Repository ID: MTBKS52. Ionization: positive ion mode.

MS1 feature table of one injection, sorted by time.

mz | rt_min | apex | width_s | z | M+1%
698.224 | 17.43 | 4.3e1 | 6 | - | -
455.312 | 17.43 | 3.7e1 | 18 | - | -
482.463 | 17.43 | 2.7e1 | 6 | - | -
717.718 | 17.43 | 2.2e1 | 5 | - | -
471.342 | 17.43 | 1.7e1 | 4 | - | -
500.519 | 17.43 | 1.2e1 | 6 | - | -
649.635 | 17.44 | 5.0e1 | 21 | - | -
698.649 | 17.44 | 3.5e1 | 4 | - | -
841.811 | 17.44 | 2.0e1 | 5 | - | -
541.546 | 17.44 | 2.0e1 | 8 | - | -
421.333 | 17.44 | 5.0e1 | 3 | - | -
565.545 | 17.44 | 4.4e1 | 18 | - | -
617.570 | 17.44 | 4.4e1 | 11 | - | -
572.509 | 17.44 | 3.1e1 | 8 | - | -
701.674 | 17.44 | 3.0e1 | 5 | - | -
494.475 | 17.44 | 2.1e1 | 10 | - | -
870.773 | 17.44 | 2.0e1 | 7 | - | -
440.944 | 17.44 | 1.3e1 | 7 | - | -
623.635 | 17.45 | 4.4e1 | 8 | - | -
553.550 | 17.45 | 3.7e1 | 15 | - | -
508.476 | 17.45 | 3.6e1 | 5 | - | -
520.484 | 17.45 | 3.0e1 | 10 | - | -
537.511 | 17.45 | 2.9e1 | 5 | - | -
640.685 | 17.45 | 2.8e1 | 5 | - | -
726.672 | 17.45 | 2.7e1 | 4 | - | -
841.792 | 17.45 | 2.0e1 | 10 | - | -
689.164 | 17.45 | 1.9e1 | 4 | - | -
661.637 | 17.46 | 4.5e1 | 6 | - | -
600.544 | 17.46 | 4.3e1 | 7 | - | -
694.700 | 17.46 | 3.8e1 | 5 | - | -
647.634 | 17.46 | 3.8e1 | 5 | - | -
561.508 | 17.46 | 3.5e1 | 14 | - | -
629.577 | 17.46 | 3.2e1 | 11 | - | -
555.555 | 17.46 | 2.2e1 | 4 | - | -
413.273 | 17.47 | 5.1e1 | 10 | - | -
614.556 | 17.47 | 4.8e1 | 11 | - | -
509.489 | 17.47 | 2.4e1 | 4 | - | -
559.498 | 17.47 | 2.4e1 | 6 | - | -
699.221 | 17.47 | 2.4e1 | 3 | - | -
611.515 | 17.47 | 2.0e1 | 3 | - | -
741.855 | 17.47 | 1.8e1 | 5 | - | -
548.511 | 17.48 | 5.0e1 | 12 | - | -
524.515 | 17.48 | 4.4e1 | 14 | - | -
567.557 | 17.48 | 4.3e1 | 7 | - | -
700.655 | 17.48 | 4.0e1 | 9 | - | -
659.619 | 17.48 | 3.8e1 | 6 | - | -
510.496 | 17.48 | 3.8e1 | 10 | - | -
718.720 | 17.48 | 3.3e1 | 4 | - | -
686.492 | 17.48 | 2.3e1 | 5 | - | -
571.602 | 17.48 | 1.5e1 | 4 | - | -
414.268 | 17.48 | 1.5e1 | 2 | - | -
619.596 | 17.49 | 4.7e1 | 21 | - | -
637.641 | 17.49 | 4.4e1 | 3 | - | -
549.514 | 17.49 | 3.5e1 | 3 | - | -
512.512 | 17.49 | 3.2e1 | 9 | - | -
547.498 | 17.49 | 3.1e1 | 12 | - | -
427.308 | 17.49 | 1.7e1 | 6 | - | -
257.135 | 17.49 | 1.1e1 | 5 | - | -
589.547 | 17.50 | 3.8e1 | 4 | - | -
615.553 | 17.50 | 3.6e1 | 7 | - | -
573.503 | 17.50 | 3.0e1 | 13 | - | -
657.595 | 17.50 | 2.4e1 | 3 | - | -
595.592 | 17.50 | 5.0e1 | 8 | - | -
601.540 | 17.50 | 3.9e1 | 8 | - | -
586.538 | 17.50 | 3.8e1 | 5 | - | -
665.667 | 17.50 | 3.4e1 | 6 | - | -
728.692 | 17.50 | 3.1e1 | 4 | - | -
542.559 | 17.50 | 3.0e1 | 4 | - | -
685.641 | 17.50 | 2.5e1 | 7 | - | -
124.085 | 17.50 | 1.6e1 | 9 | - | -
729.715 | 17.50 | 1.3e1 | 4 | - | -
708.704 | 17.51 | 3.7e1 | 3 | - | -
640.571 | 17.51 | 3.5e1 | 3 | - | -
712.669 | 17.51 | 2.6e1 | 4 | - | -
747.770 | 17.51 | 1.5e1 | 4 | - | -
651.664 | 17.52 | 4.1e1 | 25 | - | -
551.531 | 17.52 | 3.8e1 | 5 | - | -
611.632 | 17.52 | 2.5e1 | 4 | - | -
217.103 | 17.52 | 2.4e1 | 13 | - | -
527.539 | 17.52 | 2.0e1 | 5 | - | -
774.802 | 17.52 | 1.7e1 | 4 | - | -
716.703 | 17.53 | 4.1e1 | 7 | - | -
563.530 | 17.53 | 3.9e1 | 8 | - | -
534.495 | 17.53 | 3.6e1 | 5 | - | -
569.578 | 17.53 | 3.1e1 | 6 | - | -
639.548 | 17.53 | 2.4e1 | 8 | - | -
530.474 | 17.53 | 1.8e1 | 5 | - | -
741.706 | 17.53 | 1.5e1 | 8 | - | -
567.571 | 17.54 | 4.3e1 | 3 | - | -
673.637 | 17.54 | 2.7e1 | 11 | - | -
625.541 | 17.54 | 2.3e1 | 3 | - | -
259.157 | 17.54 | 1.8e1 | 4 | - | -
873.724 | 17.54 | 1.7e1 | 3 | - | -
637.532 | 17.54 | 1.7e1 | 4 | - | -
644.911 | 17.54 | 1.7e1 | 5 | - | -
304.304 | 17.54 | 1.7e1 | 6 | - | -
603.559 | 17.55 | 4.4e1 | 12 | - | -
714.686 | 17.55 | 3.3e1 | 5 | - | -
698.654 | 17.55 | 3.0e1 | 3 | - | -
693.722 | 17.55 | 2.8e1 | 4 | - | -
443.331 | 17.55 | 2.7e1 | 7 | - | -
541.559 | 17.55 | 2.3e1 | 6 | - | -
535.503 | 17.55 | 2.3e1 | 4 | - | -
365.891 | 17.55 | 2.1e1 | 5 | - | -
902.690 | 17.55 | 1.7e1 | 3 | - | -
393.287 | 17.55 | 1.4e1 | 5 | - | -
700.686 | 17.55 | 4.1e1 | 5 | 1 | 60
304.977 | 17.55 | 3.8e1 | 3 | - | -
520.480 | 17.55 | 3.6e1 | 8 | - | -
570.599 | 17.55 | 3.2e1 | 5 | - | -
419.312 | 17.55 | 3.1e1 | 8 | - | -
506.471 | 17.55 | 2.6e1 | 3 | - | -
641.593 | 17.55 | 2.6e1 | 3 | - | -
746.749 | 17.55 | 2.0e1 | 6 | - | -
505.450 | 17.55 | 1.8e1 | 4 | - | -
717.705 | 17.55 | 1.7e1 | 6 | - | -
703.558 | 17.55 | 1.6e1 | 5 | - | -
605.569 | 17.56 | 5.0e1 | 9 | - | -
229.145 | 17.56 | 3.7e1 | 5 | - | -
706.706 | 17.56 | 3.6e1 | 4 | - | -
601.522 | 17.56 | 2.9e1 | 4 | - | -
521.485 | 17.56 | 2.5e1 | 5 | - | -
657.617 | 17.56 | 2.5e1 | 6 | - | -
595.599 | 17.57 | 4.1e1 | 7 | - | -
597.507 | 17.57 | 2.1e1 | 5 | - | -
709.750 | 17.57 | 1.6e1 | 5 | - | -
362.922 | 17.58 | 4.5e1 | 3 | - | -
702.681 | 17.58 | 3.6e1 | 5 | - | -
649.651 | 17.58 | 3.4e1 | 4 | - | -
629.571 | 17.58 | 3.2e1 | 9 | - | -
544.494 | 17.58 | 1.9e1 | 5 | - | -
112.088 | 17.58 | 1.9e1 | 6 | - | -
812.815 | 17.58 | 1.6e1 | 7 | - | -
663.663 | 17.59 | 4.0e1 | 20 | - | -
823.529 | 17.59 | 2.9e1 | 4 | - | -
555.570 | 17.59 | 2.7e1 | 3 | - | -
549.512 | 17.59 | 2.6e1 | 7 | - | -
186.151 | 17.59 | 2.5e1 | 5 | - | -
471.332 | 17.59 | 2.0e1 | 6 | - | -
733.746 | 17.59 | 1.3e1 | 4 | - | -
273.169 | 17.60 | 5.1e1 | 10 | - | -
677.678 | 17.60 | 4.2e1 | 11 | - | -
579.550 | 17.60 | 4.1e1 | 2 | - | -
326.880 | 17.60 | 2.8e1 | 9 | - | -
525.521 | 17.60 | 2.1e1 | 4 | - | -
575.523 | 17.61 | 3.8e1 | 6 | - | -
545.485 | 17.61 | 1.7e1 | 5 | - | -
102.127 | 17.61 | 4.2e1 | 10 | - | -
530.836 | 17.61 | 3.4e1 | 8 | - | -
675.666 | 17.61 | 3.2e1 | 7 | - | -
570.588 | 17.61 | 2.5e1 | 4 | - | -
599.523 | 17.61 | 2.3e1 | 10 | - | -
598.523 | 17.61 | 2.0e1 | 6 | - | -
145.988 | 17.61 | 1.8e1 | 3 | - | -
530.462 | 17.61 | 1.7e1 | 8 | - | -
705.811 | 17.62 | 1.8e1 | 3 | - | -
534.499 | 17.63 | 3.1e1 | 5 | - | -
197.977 | 17.63 | 2.5e1 | 6 | - | -
674.647 | 17.64 | 4.5e1 | 4 | - | -
782.182 | 17.64 | 2.6e1 | 3 | - | -
597.623 | 17.64 | 2.6e1 | 3 | - | -
462.851 | 17.64 | 2.3e1 | 12 | - | -
598.828 | 17.64 | 1.9e1 | 9 | - | -
528.548 | 17.64 | 1.8e1 | 3 | - | -
621.616 | 17.65 | 4.6e1 | 4 | - | -
591.567 | 17.65 | 3.8e1 | 5 | - | -
642.604 | 17.65 | 3.7e1 | 7 | - | -
469.100 | 17.66 | 4.5e1 | 4 | - | -
1178.782 | 17.66 | 4.5e1 | 10 | - | -
1221.737 | 17.66 | 3.8e1 | 12 | - | -
631.579 | 17.66 | 3.3e1 | 5 | - | -
640.568 | 17.66 | 2.8e1 | 3 | - | -
585.511 | 17.66 | 2.4e1 | 3 | - | -
902.722 | 17.66 | 1.8e1 | 3 | - | -
102.087 | 17.66 | 1.6e1 | 4 | - | -
1052.820 | 17.66 | 1.3e1 | 5 | - | -
1221.761 | 17.66 | 4.3e1 | 7 | - | -
1081.808 | 17.66 | 3.4e1 | 5 | - | -
1149.784 | 17.66 | 3.2e1 | 5 | - | -
841.785 | 17.66 | 3.0e1 | 6 | - | -
1346.678 | 17.66 | 2.9e1 | 5 | - | -
909.785 | 17.66 | 2.7e1 | 6 | - | -
773.819 | 17.66 | 2.7e1 | 6 | - | -
940.797 | 17.66 | 2.6e1 | 4 | - | -
939.773 | 17.66 | 2.3e1 | 4 | - | -
1006.753 | 17.67 | 4.9e1 | 10 | - | -
413.265 | 17.67 | 3.8e1 | 5 | - | -
1210.719 | 17.67 | 3.4e1 | 5 | - | -
663.656 | 17.67 | 3.3e1 | 4 | - | -
684.632 | 17.67 | 2.6e1 | 5 | - | -
945.841 | 17.68 | 4.6e1 | 7 | - | -
694.677 | 17.68 | 3.4e1 | 5 | - | -
1222.749 | 17.68 | 3.3e1 | 7 | - | -
1278.694 | 17.68 | 2.9e1 | 9 | - | -
1285.758 | 17.68 | 2.3e1 | 6 | - | -
871.768 | 17.68 | 1.6e1 | 7 | - | -
854.810 | 17.68 | 1.4e1 | 5 | - | -
649.637 | 17.69 | 4.8e1 | 13 | - | -
1142.717 | 17.69 | 4.5e1 | 7 | - | -
617.564 | 17.69 | 3.7e1 | 9 | - | -
512.516 | 17.69 | 2.2e1 | 6 | - | -
1045.770 | 17.69 | 1.8e1 | 6 | - | -
1143.748 | 17.69 | 1.6e1 | 3 | - | -
675.514 | 17.69 | 1.5e1 | 4 | - | -
645.616 | 17.70 | 3.5e1 | 4 | - | -
1217.787 | 17.70 | 3.2e1 | 9 | - | -
583.595 | 17.70 | 3.0e1 | 8 | - | -
841.811 | 17.70 | 2.9e1 | 8 | - | -
446.891 | 17.70 | 2.2e1 | 5 | - | -
657.598 | 17.70 | 2.1e1 | 7 | - | -
431.918 | 17.70 | 2.0e1 | 7 | - | -
902.746 | 17.70 | 1.8e1 | 3 | - | -
557.466 | 17.70 | 1.6e1 | 4 | - | -
623.631 | 17.71 | 4.7e1 | 9 | - | -
595.586 | 17.71 | 4.4e1 | 7 | - | -
1314.736 | 17.71 | 3.4e1 | 8 | - | -
598.635 | 17.71 | 3.1e1 | 5 | - | -
587.525 | 17.71 | 2.9e1 | 11 | - | -
977.772 | 17.71 | 2.8e1 | 8 | - | -
773.805 | 17.71 | 2.7e1 | 9 | - | -
730.712 | 17.71 | 2.5e1 | 3 | - | -
848.865 | 17.71 | 1.8e1 | 5 | - | -
1246.743 | 17.72 | 4.8e1 | 6 | - | -
674.637 | 17.72 | 4.6e1 | 6 | 1 | 64
609.601 | 17.72 | 4.5e1 | 6 | - | -
548.520 | 17.72 | 4.2e1 | 19 | - | -
619.587 | 17.72 | 4.0e1 | 6 | - | -
585.503 | 17.72 | 2.9e1 | 5 | - | -
547.488 | 17.72 | 2.6e1 | 7 | - | -
563.531 | 17.72 | 2.5e1 | 5 | - | -
561.499 | 17.72 | 2.3e1 | 6 | - | -
1249.730 | 17.72 | 2.3e1 | 6 | - | -
520.480 | 17.72 | 2.3e1 | 6 | - | -
1353.755 | 17.72 | 2.2e1 | 5 | - | -
1233.746 | 17.72 | 2.1e1 | 3 | - | -
864.769 | 17.72 | 1.9e1 | 6 | - | -
294.938 | 17.72 | 1.7e1 | 6 | - | -
1247.782 | 17.72 | 1.4e1 | 4 | - | -
581.583 | 17.72 | 4.9e1 | 13 | - | -
540.549 | 17.72 | 4.3e1 | 4 | - | -
1246.762 | 17.72 | 3.8e1 | 9 | - | -
656.604 | 17.72 | 3.8e1 | 8 | - | -
728.686 | 17.72 | 3.1e1 | 4 | - | -
546.501 | 17.72 | 2.7e1 | 8 | - | -
653.662 | 17.72 | 2.7e1 | 4 | - | -
532.479 | 17.72 | 2.3e1 | 8 | - | -
625.654 | 17.72 | 2.3e1 | 6 | - | -
1382.721 | 17.72 | 2.2e1 | 4 | - | -
294.946 | 17.72 | 2.1e1 | 6 | - | -
227.956 | 17.72 | 2.0e1 | 6 | - | -
652.672 | 17.73 | 4.5e1 | 4 | - | -
1074.733 | 17.73 | 4.5e1 | 12 | - | -
508.489 | 17.73 | 3.2e1 | 8 | - | -
496.480 | 17.73 | 2.8e1 | 6 | - | -
512.526 | 17.73 | 2.2e1 | 4 | - | -
145.983 | 17.73 | 1.8e1 | 5 | - | -
1489.744 | 17.73 | 1.6e1 | 4 | - | -
692.694 | 17.74 | 5.0e1 | 4 | - | -
877.846 | 17.74 | 5.0e1 | 11 | - | -
540.542 | 17.74 | 4.9e1 | 11 | - | -
603.552 | 17.74 | 4.6e1 | 8 | - | -
589.541 | 17.74 | 4.2e1 | 5 | - | -
556.574 | 17.74 | 2.3e1 | 3 | - | -
555.571 | 17.74 | 2.3e1 | 8 | - | -
742.716 | 17.74 | 1.8e1 | 5 | - | -
442.300 | 17.74 | 1.6e1 | 3 | - | -
631.591 | 17.75 | 4.4e1 | 7 | - | -
586.531 | 17.75 | 3.4e1 | 4 | - | -
601.543 | 17.75 | 3.1e1 | 4 | - | -
544.473 | 17.75 | 2.3e1 | 5 | - | -
1142.729 | 17.76 | 3.4e1 | 5 | - | -
666.821 | 17.76 | 2.8e1 | 5 | - | -
611.632 | 17.76 | 2.6e1 | 7 | - | -
907.824 | 17.76 | 2.1e1 | 4 | - | -
674.663 | 17.77 | 5.1e1 | 4 | - | -
686.651 | 17.77 | 4.3e1 | 6 | - | -
577.545 | 17.77 | 4.3e1 | 17 | - | -
628.569 | 17.77 | 4.0e1 | 11 | - | -
526.525 | 17.77 | 3.9e1 | 3 | - | -
524.510 | 17.77 | 3.5e1 | 7 | - | -
574.524 | 17.77 | 3.5e1 | 3 | - | -
640.577 | 17.77 | 2.4e1 | 4 | - | -
522.501 | 17.77 | 4.9e1 | 4 | - | -
605.569 | 17.77 | 4.8e1 | 4 | - | -
644.600 | 17.77 | 4.6e1 | 5 | - | -
702.682 | 17.77 | 4.5e1 | 7 | - | -
714.681 | 17.77 | 3.0e1 | 11 | - | -
584.617 | 17.77 | 2.7e1 | 3 | - | -
641.570 | 17.77 | 2.4e1 | 5 | - | -
510.491 | 17.77 | 2.4e1 | 4 | - | -
242.924 | 17.77 | 2.2e1 | 3 | - | -
651.501 | 17.77 | 1.9e1 | 4 | - | -
746.757 | 17.77 | 1.8e1 | 2 | - | -
603.561 | 17.78 | 4.1e1 | 5 | - | -
637.640 | 17.78 | 4.0e1 | 18 | - | -
595.600 | 17.78 | 3.6e1 | 3 | - | -
563.523 | 17.78 | 3.5e1 | 6 | - | -
549.511 | 17.78 | 3.3e1 | 5 | - | -
537.515 | 17.78 | 3.0e1 | 8 | - | -
559.496 | 17.78 | 2.3e1 | 10 | - | -
538.535 | 17.79 | 4.4e1 | 6 | - | -
659.622 | 17.79 | 3.1e1 | 2 | - | -
677.662 | 17.81 | 4.1e1 | 4 | - | -
190.982 | 17.82 | 4.8e1 | 2 | - | -
188.981 | 17.82 | 4.7e1 | 2 | - | -
101.507 | 17.82 | 4.4e1 | 3 | - | -
102.508 | 17.83 | 4.5e1 | 2 | - | -
101.009 | 17.83 | 3.7e1 | 2 | - | -
121.962 | 17.83 | 3.2e1 | 3 | - | -
313.906 | 17.83 | 4.3e1 | 3 | - | -
471.744 | 17.83 | 2.2e1 | 3 | - | -
240.891 | 17.84 | 5.1e1 | 4 | - | -
124.958 | 17.84 | 3.2e1 | 5 | - | -
301.889 | 17.84 | 3.2e1 | 2 | - | -
158.004 | 17.84 | 2.7e1 | 3 | - | -
127.968 | 17.84 | 2.6e1 | 3 | - | -
187.960 | 17.84 | 2.4e1 | 4 | - | -
195.995 | 17.85 | 1.7e1 | 4 | - | -
130.009 | 17.85 | 1.3e1 | 5 | - | -
420.788 | 17.86 | 2.4e1 | 4 | - | -
211.893 | 17.86 | 1.3e1 | 5 | - | -
129.954 | 17.86 | 1.2e1 | 3 | - | -
317.798 | 17.88 | 1.2e1 | 5 | - | -
446.717 | 17.88 | 3.1e1 | 3 | - | -
397.739 | 17.88 | 3.1e1 | 4 | - | -
172.959 | 17.89 | 4.7e1 | 4 | - | -
314.817 | 17.89 | 3.6e1 | 5 | - | -
283.909 | 17.89 | 3.2e1 | 5 | - | -
525.683 | 17.89 | 2.5e1 | 3 | - | -
214.886 | 17.89 | 2.1e1 | 5 | - | -
556.684 | 17.89 | 1.2e1 | 6 | - | -
140.956 | 17.90 | 3.7e1 | 3 | - | -
212.881 | 17.90 | 2.6e1 | 4 | - | -
133.930 | 17.90 | 2.6e1 | 3 | - | -
391.780 | 17.91 | 3.4e1 | 6 | - | -
508.707 | 17.91 | 2.2e1 | 3 | - | -
403.811 | 17.91 | 1.5e1 | 6 | - | -
359.809 | 17.91 | 1.5e1 | 5 | - | -
149.992 | 17.92 | 9.7e0 | 8 | - | -
145.932 | 17.93 | 4.5e1 | 5 | - | -
126.966 | 17.93 | 3.7e1 | 7 | - | -
262.861 | 17.93 | 3.7e1 | 3 | - | -
420.783 | 17.93 | 3.3e1 | 3 | - | -
434.708 | 17.93 | 2.7e1 | 5 | - | -
137.989 | 17.93 | 1.7e1 | 6 | - | -
201.003 | 17.93 | 1.7e1 | 5 | - | -
143.963 | 17.94 | 3.8e1 | 6 | - | -
363.788 | 17.94 | 2.2e1 | 4 | - | -
140.999 | 17.94 | 1.4e1 | 3 | - | -
435.742 | 17.94 | 1.2e1 | 5 | - | -
139.967 | 17.94 | 4.7e1 | 6 | - | -
111.522 | 17.94 | 1.7e1 | 4 | - | -
156.970 | 17.95 | 4.9e1 | 11 | - | -
110.519 | 17.95 | 3.2e1 | 13 | - | -
117.939 | 17.95 | 2.9e1 | 6 | - | -
109.021 | 17.96 | 1.8e1 | 7 | - | -
145.982 | 17.96 | 1.5e1 | 3 | - | -
206.431 | 17.96 | 1.4e1 | 6 | - | -
176.976 | 17.96 | 1.3e1 | 4 | - | -
131.970 | 17.97 | 3.2e1 | 4 | - | -
117.935 | 17.97 | 2.3e1 | 3 | - | -
236.947 | 17.97 | 2.2e1 | 5 | - | -
146.978 | 17.97 | 2.1e1 | 2 | - | -
174.957 | 17.97 | 1.2e1 | 5 | - | -
309.847 | 17.98 | 3.6e1 | 5 | - | -
133.973 | 17.98 | 2.4e1 | 8 | - | -
414.744 | 17.99 | 4.9e1 | 12 | - | -
242.889 | 17.99 | 1.8e1 | 7 | - | -
199.991 | 17.99 | 1.6e1 | 3 | - | -
127.969 | 17.99 | 1.4e1 | 7 | - | -
338.844 | 17.99 | 5.0e1 | 18 | - | -
145.938 | 17.99 | 3.8e1 | 3 | - | -
235.946 | 17.99 | 1.9e1 | 6 | - | -
307.850 | 17.99 | 1.8e1 | 5 | - | -
195.922 | 17.99 | 1.6e1 | 10 | - | -
180.993 | 17.99 | 1.3e1 | 4 | - | -
406.805 | 17.99 | 9.9e0 | 5 | - | -
414.752 | 18.00 | 4.9e1 | 6 | - | -
310.850 | 18.00 | 4.4e1 | 4 | - | -
144.982 | 18.00 | 3.5e1 | 8 | - | -
503.761 | 18.00 | 2.1e1 | 9 | - | -
131.975 | 18.00 | 1.9e1 | 4 | - | -
183.985 | 18.00 | 1.9e1 | 8 | - | -
165.983 | 18.00 | 1.5e1 | 4 | - | -
194.922 | 18.00 | 1.0e1 | 3 | - | -
322.356 | 18.00 | 9.1e0 | 4 | - | -
305.870 | 18.01 | 4.3e1 | 5 | - | -
386.831 | 18.01 | 4.3e1 | 9 | - | -
275.889 | 18.01 | 3.7e1 | 4 | - | -
455.758 | 18.01 | 2.5e1 | 5 | - | -
350.871 | 18.01 | 2.4e1 | 5 | - | -
160.966 | 18.01 | 9.1e0 | 4 | - | -
184.979 | 18.02 | 3.0e1 | 4 | - | -
248.387 | 18.02 | 1.1e1 | 5 | - | -
148.472 | 18.02 | 1.1e1 | 9 | - | -
185.921 | 18.03 | 2.3e1 | 7 | - | -
127.456 | 18.03 | 1.8e1 | 14 | - | -
574.668 | 18.03 | 1.0e1 | 5 | - | -
385.825 | 18.04 | 4.9e1 | 7 | - | -
210.925 | 18.04 | 4.2e1 | 7 | - | -
